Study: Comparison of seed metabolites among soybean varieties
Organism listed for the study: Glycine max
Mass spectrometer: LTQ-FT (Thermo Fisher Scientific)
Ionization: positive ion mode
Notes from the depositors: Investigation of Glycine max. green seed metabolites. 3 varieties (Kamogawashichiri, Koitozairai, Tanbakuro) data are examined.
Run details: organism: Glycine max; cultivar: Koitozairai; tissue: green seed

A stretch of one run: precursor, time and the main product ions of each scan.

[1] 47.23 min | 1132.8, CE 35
peaks = [(1043.5,3.9),(1101.5,100.0)]

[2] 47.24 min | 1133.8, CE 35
peaks = [(1043.4,3.6),(1101.5,100.0),(1102.5,42.1)]

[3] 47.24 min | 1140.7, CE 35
peaks = [(1010.5,4.2),(1053.7,4.3),(1081.6,100.0),(1082.7,57.1),(1083.7,21.1),(1084.7,7.1),(1111.7,3.6),(1121.7,43.0),(1122.7,23.5),(1123.7,8.3)]

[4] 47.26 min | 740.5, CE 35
peaks = [(599.5,100.0),(600.5,32.1)]

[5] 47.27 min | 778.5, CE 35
peaks = [(333.2,31.2),(342.4,32.1),(367.1,31.9),(375.6,40.4),(434.6,35.4),(479.5,31.0),(498.6,36.0),(500.4,47.9),(518.7,44.6),(573.5,100.0),(582.0,52.6),(588.5,41.0),(607.6,28.3),(637.7,39.7),(643.8,38.9),(650.5,50.7),(652.2,39.3),(657.4,31.5),(661.7,40.5),(665.9,29.1),(690.2,36.7),(723.6,41.8),(726.2,28.8),(727.7,37.1),(728.7,44.5),(742.8,63.8),(758.4,88.4),(759.3,55.3)]

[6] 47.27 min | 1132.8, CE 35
peaks = [(665.4,3.5),(892.4,3.2),(1043.4,4.2),(1101.5,100.0)]

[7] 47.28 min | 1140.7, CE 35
peaks = [(1010.6,4.2),(1011.6,3.3),(1081.7,100.0),(1082.7,63.3),(1083.6,22.9),(1084.8,5.8),(1121.7,37.6),(1122.7,22.9),(1123.7,12.8)]

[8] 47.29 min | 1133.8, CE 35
peaks = [(1101.5,100.0),(1102.5,51.2)]

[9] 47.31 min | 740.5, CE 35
peaks = [(597.6,3.5),(599.5,100.0),(600.5,34.3)]

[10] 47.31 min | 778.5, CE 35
peaks = [(267.1,21.5),(269.2,27.8),(277.2,30.2),(375.9,38.5),(402.4,27.3),(469.4,25.1),(519.6,31.8),(520.6,25.6),(526.7,27.8),(549.5,37.5),(554.1,40.6),(555.4,23.9),(563.1,28.4),(573.8,67.5),(574.6,34.9),(575.4,24.9),(609.4,31.8),(624.4,26.0),(637.5,30.9),(648.6,38.4),(665.3,91.1),(681.7,25.5),(727.8,27.1),(729.4,33.5),(741.8,55.5),(758.6,54.8),(759.6,38.0),(760.6,100.0)]

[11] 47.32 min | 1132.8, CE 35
peaks = [(665.3,3.2),(1043.5,3.9),(1101.5,100.0)]

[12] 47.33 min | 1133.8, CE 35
peaks = [(892.4,3.6),(1043.4,3.5),(1101.5,100.0),(1102.5,52.9)]
